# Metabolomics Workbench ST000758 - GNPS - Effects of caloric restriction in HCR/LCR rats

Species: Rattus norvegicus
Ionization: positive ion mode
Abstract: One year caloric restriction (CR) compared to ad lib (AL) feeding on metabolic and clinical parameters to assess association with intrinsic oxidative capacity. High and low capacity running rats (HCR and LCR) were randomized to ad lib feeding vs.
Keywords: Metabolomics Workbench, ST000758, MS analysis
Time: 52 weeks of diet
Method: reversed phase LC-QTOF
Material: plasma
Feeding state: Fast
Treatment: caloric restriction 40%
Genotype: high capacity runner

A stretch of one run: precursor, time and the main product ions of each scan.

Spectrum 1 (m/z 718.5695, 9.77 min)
mz[147.116]=3  mz[161.131]=6  mz[175.146]=3  mz[217.189]=3  mz[229.196]=3  mz[259.247]=4  mz[319.227]=5  mz[369.350]=100  mz[370.354]=18  mz[371.358]=16  mz[381.350]=4  mz[383.368]=16  mz[397.379]=3  mz[603.533]=5  mz[683.686]=8  mz[701.506]=3  mz[701.540]=13  mz[701.611]=3.

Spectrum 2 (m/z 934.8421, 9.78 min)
mz[88.114]=3  mz[264.266]=23  mz[369.349]=16  mz[370.354]=13  mz[371.375]=3  mz[577.525]=4  mz[614.611]=22  mz[629.528]=6  mz[631.555]=3  mz[632.629]=90  mz[649.599]=3  mz[857.743]=3  mz[899.741]=7  mz[899.797]=27  mz[916.838]=100  mz[916.918]=5  mz[917.710]=4  mz[921.739]=4.

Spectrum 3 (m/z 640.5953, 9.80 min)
mz[161.140]=2  mz[289.297]=4  mz[353.335]=5  mz[367.334]=100  mz[367.359]=6  mz[369.343]=3  mz[370.352]=5  mz[383.327]=6  mz[402.342]=4  mz[623.307]=2  mz[623.595]=12.

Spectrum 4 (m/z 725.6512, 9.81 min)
mz[59.064]=6  mz[147.118]=2  mz[148.118]=1  mz[233.235]=1  mz[243.217]=2  mz[259.248]=1  mz[335.220]=2  mz[335.237]=1  mz[357.198]=2  mz[367.336]=11  mz[368.339]=11  mz[369.351]=31  mz[370.354]=34  mz[648.582]=11  mz[666.481]=1  mz[708.633]=2  mz[723.319]=2  mz[725.643]=100.

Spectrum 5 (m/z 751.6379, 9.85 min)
mz[59.064]=8  mz[88.078]=4  mz[88.113]=100  mz[89.117]=16  mz[369.347]=11  mz[370.356]=7  mz[383.157]=6  mz[397.379]=10  mz[398.390]=10  mz[716.621]=7  mz[716.686]=4.

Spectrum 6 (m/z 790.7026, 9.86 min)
mz[100.116]=1  mz[102.128]=26  mz[184.074]=5  mz[264.274]=1  mz[282.278]=1  mz[369.350]=4  mz[370.352]=1  mz[489.381]=1  mz[506.495]=2  mz[520.499]=3  mz[534.514]=3  mz[551.513]=1  mz[605.542]=4  mz[755.696]=1  mz[755.766]=1  mz[773.670]=2  mz[773.797]=1  mz[790.700]=100.

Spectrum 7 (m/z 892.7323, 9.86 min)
mz[369.351]=20  mz[477.390]=6  mz[493.388]=7  mz[547.472]=50  mz[571.467]=8  mz[573.485]=35  mz[575.498]=33  mz[577.517]=100  mz[579.531]=18  mz[591.496]=28  mz[593.509]=40  mz[595.470]=14  mz[597.484]=10  mz[601.513]=33  mz[619.528]=87  mz[647.494]=11  mz[857.728]=26  mz[875.757]=71.

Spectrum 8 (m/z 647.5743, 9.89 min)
mz[123.116]=1  mz[131.082]=2  mz[147.116]=1  mz[161.134]=2  mz[213.166]=2  mz[255.206]=2  mz[263.230]=6  mz[279.231]=2  mz[345.284]=3  mz[367.333]=31  mz[369.339]=5  mz[369.358]=9  mz[370.343]=1  mz[383.323]=7  mz[385.344]=3  mz[413.342]=3  mz[427.343]=3  mz[647.576]=100.

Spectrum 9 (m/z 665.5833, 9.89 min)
mz[147.117]=2  mz[161.133]=3  mz[243.210]=3  mz[259.242]=3  mz[279.229]=6  mz[297.240]=11  mz[367.333]=10  mz[368.337]=2  mz[369.350]=100  mz[370.356]=3  mz[383.330]=5  mz[385.344]=8  mz[648.644]=3  mz[665.579]=50.

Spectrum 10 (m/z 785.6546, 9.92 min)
mz[88.114]=1  mz[184.074]=7  mz[185.077]=1  mz[369.349]=3  mz[370.365]=1  mz[417.293]=1  mz[531.441]=1  mz[725.549]=6  mz[767.736]=1  mz[768.497]=1  mz[785.654]=100.

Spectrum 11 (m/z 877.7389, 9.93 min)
mz[88.124]=1  mz[184.078]=1  mz[369.344]=3  mz[370.355]=5  mz[371.352]=2  mz[575.493]=1  mz[575.511]=2  mz[578.517]=3  mz[592.482]=1  mz[601.517]=4  mz[604.535]=2  mz[606.555]=1  mz[618.513]=2  mz[817.566]=2  mz[824.815]=3  mz[859.759]=1  mz[860.791]=5  mz[877.728]=100.

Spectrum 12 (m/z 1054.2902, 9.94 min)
mz[184.073]=2  mz[221.083]=2  mz[281.051]=3  mz[295.103]=1  mz[299.064]=1  mz[341.021]=1  mz[355.070]=11  mz[369.127]=1  mz[415.042]=1  mz[429.087]=5  mz[429.376]=1  mz[503.105]=5  mz[577.117]=1  mz[577.137]=1  mz[797.673]=1  mz[1037.258]=2  mz[1054.286]=100.

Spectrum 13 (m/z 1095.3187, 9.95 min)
mz[59.064]=3  mz[369.347]=9  mz[370.357]=3  mz[577.526]=1  mz[687.563]=1  mz[692.451]=1  mz[704.600]=2  mz[797.674]=2  mz[849.664]=2  mz[999.785]=6  mz[1002.736]=2  mz[1029.813]=1  mz[1029.827]=3  mz[1029.856]=5  mz[1041.901]=6  mz[1059.827]=1  mz[1095.319]=100.

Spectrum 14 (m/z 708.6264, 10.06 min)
mz[121.103]=4  mz[149.132]=4  mz[161.134]=4  mz[243.204]=4  mz[277.216]=4  mz[287.276]=5  mz[295.224]=12  mz[305.247]=4  mz[367.340]=6  mz[369.350]=100  mz[370.362]=8  mz[371.357]=4  mz[385.345]=4  mz[397.381]=44  mz[655.674]=4  mz[659.560]=4  mz[691.596]=23  mz[708.618]=69.

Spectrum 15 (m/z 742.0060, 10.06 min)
mz[350.354]=2  mz[369.352]=1  mz[370.354]=2  mz[371.360]=1  mz[496.426]=1  mz[576.841]=2  mz[577.848]=28  mz[659.799]=1  mz[659.929]=14  mz[706.659]=2  mz[706.687]=1  mz[723.681]=1  mz[742.001]=100.

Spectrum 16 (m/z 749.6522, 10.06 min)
mz[59.064]=9  mz[95.089]=1  mz[102.128]=1  mz[184.074]=2  mz[294.220]=1  mz[369.354]=2  mz[370.356]=6  mz[371.290]=2  mz[381.230]=4  mz[577.854]=8  mz[645.272]=1  mz[689.581]=2  mz[714.718]=2  mz[731.712]=3  mz[731.760]=5  mz[732.743]=2  mz[732.771]=3  mz[749.645]=100.

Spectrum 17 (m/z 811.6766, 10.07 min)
mz[184.074]=8  mz[185.078]=1  mz[367.337]=1  mz[369.355]=5  mz[370.351]=3  mz[510.462]=1  mz[547.476]=1  mz[557.456]=1  mz[575.508]=1  mz[687.350]=1  mz[689.579]=12  mz[721.607]=12  mz[747.611]=2  mz[747.637]=3  mz[776.597]=1  mz[779.685]=2  mz[793.714]=1  mz[811.672]=100.

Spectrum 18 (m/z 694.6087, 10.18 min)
mz[153.093]=5  mz[191.178]=4  mz[205.197]=2  mz[219.145]=7  mz[265.259]=4  mz[369.348]=2  mz[397.339]=4  mz[397.358]=3  mz[417.339]=7  mz[457.372]=11  mz[485.396]=2  mz[553.460]=2  mz[579.532]=93  mz[595.491]=4  mz[659.647]=4  mz[677.590]=24  mz[677.708]=4  mz[694.604]=100.

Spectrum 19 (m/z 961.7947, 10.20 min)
mz[291.232]=3  mz[369.352]=6  mz[639.490]=3  mz[653.496]=3  mz[661.570]=3  mz[879.718]=17  mz[879.754]=12  mz[901.685]=11  mz[903.713]=8  mz[917.664]=8  mz[926.771]=4  mz[926.830]=9  mz[927.722]=10  mz[927.752]=5  mz[944.689]=5  mz[944.775]=7  mz[944.824]=12  mz[961.799]=100.

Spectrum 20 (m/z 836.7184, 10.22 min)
mz[367.335]=48  mz[369.351]=100  mz[535.470]=9  mz[536.468]=12  mz[537.483]=40  mz[538.488]=68  mz[539.494]=60  mz[549.480]=7  mz[561.480]=19  mz[562.489]=54  mz[563.493]=72  mz[564.505]=12  mz[565.505]=17  mz[575.501]=19  mz[576.504]=76  mz[577.509]=83  mz[647.574]=19  mz[819.732]=8.

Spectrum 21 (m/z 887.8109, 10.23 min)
mz[59.063]=47  mz[263.236]=13  mz[337.273]=10  mz[573.485]=42  mz[575.499]=100  mz[577.511]=21  mz[580.818]=10  mz[581.825]=32  mz[582.838]=54  mz[583.835]=15  mz[599.498]=92  mz[601.513]=40  mz[613.890]=18  mz[614.897]=26  mz[786.587]=17  mz[855.737]=45  mz[870.743]=16  mz[872.757]=14.

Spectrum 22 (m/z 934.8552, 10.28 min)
mz[262.252]=4  mz[264.268]=15  mz[589.515]=11  mz[612.602]=17  mz[630.614]=100  mz[647.498]=3  mz[916.840]=70  mz[917.749]=2.

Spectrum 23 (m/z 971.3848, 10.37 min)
mz[88.114]=16  mz[102.129]=5  mz[369.344]=2  mz[673.560]=2  mz[792.539]=2  mz[846.529]=5  mz[864.556]=6  mz[876.547]=2  mz[905.659]=2  mz[906.639]=5  mz[911.698]=3  mz[936.690]=7  mz[944.684]=2  mz[954.607]=2  mz[954.680]=5  mz[954.753]=2  mz[954.831]=3  mz[971.391]=100.

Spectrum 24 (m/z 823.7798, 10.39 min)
mz[522.455]=3  mz[523.468]=24  mz[524.473]=41  mz[549.483]=49  mz[550.488]=100  mz[551.498]=20  mz[552.502]=38  mz[563.499]=3  mz[564.501]=8  mz[566.518]=3  mz[577.514]=17  mz[578.518]=43  mz[806.716]=3.

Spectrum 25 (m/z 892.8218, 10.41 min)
mz[59.065]=2  mz[88.114]=13  mz[323.092]=1  mz[429.373]=2  mz[575.382]=2  mz[576.506]=3  mz[577.513]=7  mz[593.404]=2  mz[827.640]=3  mz[827.671]=2  mz[845.669]=9  mz[857.696]=10  mz[857.752]=5  mz[874.909]=2  mz[875.609]=2  mz[875.712]=4  mz[875.743]=1  mz[892.815]=100.

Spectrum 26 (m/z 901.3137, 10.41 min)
mz[265.253]=3  mz[339.287]=2  mz[577.512]=4  mz[578.519]=8  mz[579.523]=8  mz[580.531]=2  mz[599.498]=2  mz[601.515]=100  mz[602.518]=59  mz[603.531]=49  mz[604.533]=30  mz[627.528]=4  mz[883.765]=10  mz[884.771]=10  mz[901.307]=5.

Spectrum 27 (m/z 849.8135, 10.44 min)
mz[263.236]=3  mz[549.483]=9  mz[550.487]=16  mz[551.500]=33  mz[552.503]=56  mz[575.499]=60  mz[576.502]=100  mz[577.514]=7  mz[578.518]=14  mz[604.532]=5  mz[832.738]=4  mz[847.034]=2.

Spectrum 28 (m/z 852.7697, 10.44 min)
mz[314.275]=1  mz[549.489]=1  mz[550.489]=4  mz[551.470]=1  mz[551.499]=5  mz[552.499]=12  mz[553.504]=9  mz[554.511]=8  mz[555.513]=6  mz[575.492]=8  mz[576.504]=18  mz[577.509]=17  mz[578.512]=22  mz[579.516]=16  mz[580.525]=2  mz[581.545]=1  mz[817.677]=1  mz[852.775]=100.

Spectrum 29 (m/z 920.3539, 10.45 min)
mz[612.882]=2  mz[613.888]=33  mz[614.891]=67  mz[615.894]=73  mz[616.898]=5  mz[917.389]=2  mz[920.349]=100.

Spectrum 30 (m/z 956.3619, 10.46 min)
mz[59.063]=6  mz[100.112]=1  mz[369.347]=1  mz[575.498]=2  mz[576.509]=2  mz[577.523]=2  mz[578.519]=2  mz[601.526]=1  mz[602.530]=1  mz[651.645]=3  mz[896.702]=1  mz[920.851]=4  mz[937.862]=3  mz[938.842]=2  mz[938.894]=1  mz[939.761]=4  mz[953.678]=1  mz[956.350]=100.

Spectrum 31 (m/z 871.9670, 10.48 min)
mz[262.254]=9  mz[369.350]=10  mz[551.508]=6  mz[575.501]=25  mz[577.502]=13  mz[784.570]=100.

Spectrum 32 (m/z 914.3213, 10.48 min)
mz[608.857]=6  mz[609.864]=50  mz[610.870]=57  mz[611.876]=45  mz[612.882]=26  mz[613.888]=11  mz[614.894]=2  mz[895.861]=2  mz[911.378]=1  mz[914.319]=100.

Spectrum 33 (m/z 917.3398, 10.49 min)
mz[610.896]=4  mz[611.876]=25  mz[612.880]=100  mz[613.886]=76  mz[614.893]=16  mz[914.394]=5  mz[917.337]=90.

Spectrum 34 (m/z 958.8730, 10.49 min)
mz[59.064]=1  mz[88.113]=1  mz[102.129]=19  mz[654.613]=1  mz[941.739]=1  mz[955.816]=1  mz[958.866]=100.

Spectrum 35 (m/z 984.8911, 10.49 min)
mz[60.084]=1  mz[88.115]=6  mz[102.129]=20  mz[369.349]=2  mz[369.365]=1  mz[599.426]=1  mz[616.487]=1  mz[687.569]=1  mz[949.834]=1  mz[949.862]=1  mz[958.858]=1  mz[967.787]=4  mz[981.769]=1  mz[984.881]=100.

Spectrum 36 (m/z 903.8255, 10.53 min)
mz[59.063]=14  mz[576.503]=7  mz[577.511]=10  mz[578.518]=18  mz[579.521]=22  mz[580.526]=17  mz[600.503]=13  mz[601.507]=31  mz[602.516]=57  mz[603.523]=83  mz[604.529]=100  mz[605.536]=74  mz[606.540]=53  mz[628.538]=9  mz[629.539]=20  mz[630.542]=25  mz[886.778]=61  mz[900.904]=8.

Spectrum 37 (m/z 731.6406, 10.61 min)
mz[59.065]=21  mz[147.113]=3  mz[161.135]=2  mz[184.069]=5  mz[184.079]=4  mz[327.243]=1  mz[371.353]=3  mz[383.327]=1  mz[385.369]=4  mz[731.635]=100.

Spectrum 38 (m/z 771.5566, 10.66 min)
mz[147.115]=2  mz[161.136]=1  mz[259.234]=1  mz[343.194]=47  mz[361.199]=2  mz[369.353]=14  mz[370.355]=3  mz[403.209]=2  mz[630.601]=1  mz[754.720]=1  mz[771.550]=100.

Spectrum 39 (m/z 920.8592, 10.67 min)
mz[88.113]=13  mz[578.531]=1  mz[580.532]=1  mz[603.522]=1  mz[604.531]=1  mz[663.623]=1  mz[830.697]=1  mz[902.873]=1  mz[917.965]=1  mz[920.852]=100.

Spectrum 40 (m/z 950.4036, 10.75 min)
mz[88.113]=1  mz[599.497]=1  mz[603.526]=1  mz[612.885]=4  mz[613.886]=21  mz[614.890]=2  mz[644.936]=3  mz[644.963]=1  mz[645.945]=51  mz[646.958]=5  mz[830.700]=2  mz[831.707]=2  mz[947.347]=2  mz[950.401]=100.

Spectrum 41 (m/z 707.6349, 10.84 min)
mz[59.063]=16  mz[246.228]=6  mz[259.240]=4  mz[269.221]=5  mz[305.246]=20  mz[306.249]=10  mz[311.262]=7  mz[369.352]=17  mz[370.357]=15  mz[384.367]=20  mz[385.376]=18  mz[386.380]=24  mz[409.378]=5  mz[672.693]=6  mz[690.616]=36  mz[690.687]=5  mz[690.717]=14  mz[707.640]=100.

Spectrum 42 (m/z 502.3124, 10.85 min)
mz[88.114]=69  mz[369.351]=12  mz[485.357]=2  mz[502.317]=100.

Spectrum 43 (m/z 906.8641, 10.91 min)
mz[576.505]=11  mz[577.516]=41  mz[578.519]=14  mz[579.524]=14  mz[603.533]=29  mz[604.537]=71  mz[605.541]=100  mz[606.547]=61  mz[607.558]=94  mz[608.567]=26  mz[609.569]=33  mz[631.566]=10  mz[632.564]=20  mz[633.572]=43  mz[635.578]=3  mz[647.586]=4  mz[889.807]=10.

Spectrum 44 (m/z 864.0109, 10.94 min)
mz[535.507]=3  mz[561.523]=9  mz[562.516]=16  mz[562.538]=8  mz[563.534]=51  mz[564.539]=100  mz[565.552]=32  mz[565.576]=6  mz[566.557]=48  mz[576.534]=4  mz[577.524]=3  mz[578.526]=9  mz[589.549]=13  mz[590.555]=36  mz[603.527]=8  mz[604.536]=18  mz[606.528]=4  mz[846.787]=31.

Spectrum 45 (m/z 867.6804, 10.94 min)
mz[253.252]=3  mz[578.672]=3  mz[579.531]=82  mz[580.534]=100  mz[582.110]=3  mz[865.024]=4.

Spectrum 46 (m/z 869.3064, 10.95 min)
mz[579.532]=26  mz[580.535]=88  mz[581.538]=100  mz[582.540]=12.

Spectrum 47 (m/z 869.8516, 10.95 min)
mz[579.530]=13  mz[580.535]=56  mz[581.538]=100  mz[582.541]=79.

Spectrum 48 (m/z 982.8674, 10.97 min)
mz[599.500]=14  mz[601.513]=1  mz[655.566]=1  mz[659.597]=1  mz[683.591]=3  mz[685.608]=25  mz[687.629]=2  mz[709.630]=1  mz[947.848]=1  mz[965.727]=1  mz[965.844]=11  mz[982.871]=100.

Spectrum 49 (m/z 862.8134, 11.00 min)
mz[535.506]=2  mz[561.522]=27  mz[563.537]=53  mz[565.551]=78  mz[575.501]=8  mz[577.515]=5  mz[589.553]=43  mz[591.569]=4  mz[603.532]=13  mz[605.543]=3  mz[845.793]=18  mz[862.815]=100.

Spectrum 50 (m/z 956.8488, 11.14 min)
mz[269.232]=2  mz[287.232]=2  mz[287.253]=1  mz[291.232]=3  mz[369.340]=2  mz[534.350]=1  mz[603.536]=5  mz[635.595]=16  mz[655.572]=2  mz[657.574]=2  mz[683.586]=3  mz[683.617]=2  mz[896.557]=5  mz[937.807]=6  mz[939.746]=16  mz[939.791]=8  mz[939.843]=8  mz[956.856]=100.

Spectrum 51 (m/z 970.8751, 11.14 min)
mz[287.236]=2  mz[369.352]=8  mz[370.356]=12  mz[371.359]=4  mz[584.434]=2  mz[585.426]=2  mz[599.511]=8  mz[627.547]=1  mz[639.284]=1  mz[649.609]=15  mz[673.605]=7  mz[675.625]=2  mz[697.605]=2  mz[713.633]=3  mz[953.781]=9  mz[953.815]=3  mz[953.850]=5  mz[970.870]=100.

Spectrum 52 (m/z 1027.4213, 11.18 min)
mz[369.368]=4  mz[370.361]=8  mz[509.854]=4  mz[575.507]=6  mz[601.529]=9  mz[633.928]=16  mz[634.935]=97  mz[635.928]=3  mz[635.944]=7  mz[661.598]=8  mz[661.626]=3  mz[685.611]=6  mz[760.015]=14  mz[760.037]=3  mz[761.019]=4  mz[1009.879]=3  mz[1010.873]=4  mz[1027.416]=100.

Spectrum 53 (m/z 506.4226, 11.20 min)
mz[75.044]=2  mz[88.114]=23  mz[102.129]=3  mz[116.144]=100  mz[506.416]=36.

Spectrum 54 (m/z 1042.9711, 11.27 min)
mz[83.084]=1  mz[88.114]=9  mz[100.114]=2  mz[369.363]=1  mz[662.606]=1  mz[856.688]=1  mz[936.828]=1  mz[947.628]=2  mz[961.671]=1  mz[977.657]=1  mz[982.791]=1  mz[1008.036]=1  mz[1025.787]=3  mz[1026.064]=3  mz[1042.961]=100.

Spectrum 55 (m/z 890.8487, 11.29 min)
mz[563.547]=3  mz[575.495]=11  mz[575.525]=2  mz[589.551]=17  mz[591.565]=22  mz[593.581]=87  mz[603.532]=10  mz[617.582]=47  mz[619.592]=5  mz[661.603]=4  mz[873.803]=10  mz[890.848]=100.

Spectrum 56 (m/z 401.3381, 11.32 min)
mz[59.064]=3  mz[88.113]=10  mz[135.115]=3  mz[240.986]=7  mz[289.066]=5  mz[296.950]=8  mz[365.310]=14  mz[401.343]=100.

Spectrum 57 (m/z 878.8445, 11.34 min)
mz[551.547]=12  mz[563.503]=6  mz[563.538]=5  mz[565.548]=4  mz[577.550]=61  mz[577.731]=2  mz[578.504]=2  mz[579.568]=94  mz[591.565]=31  mz[593.539]=3  mz[593.587]=6  mz[605.545]=16  mz[605.578]=24  mz[605.604]=8  mz[619.598]=39  mz[861.814]=13  mz[861.842]=8  mz[878.843]=100.

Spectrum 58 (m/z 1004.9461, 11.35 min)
mz[59.064]=1  mz[88.115]=11  mz[100.112]=1  mz[369.340]=2  mz[369.360]=2  mz[370.357]=2  mz[370.369]=2  mz[965.849]=24  mz[965.891]=1  mz[987.790]=2  mz[1001.658]=1  mz[1004.952]=100.

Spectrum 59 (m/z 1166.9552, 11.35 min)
mz[307.298]=2  mz[369.353]=4  mz[428.009]=3  mz[429.372]=100  mz[445.365]=38  mz[763.573]=6  mz[763.612]=3  mz[1085.818]=2  mz[1101.868]=4  mz[1131.907]=7  mz[1131.939]=7  mz[1149.911]=10  mz[1149.947]=16  mz[1166.953]=62.

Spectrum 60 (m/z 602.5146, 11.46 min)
mz[88.114]=61  mz[369.342]=11  mz[602.510]=100.
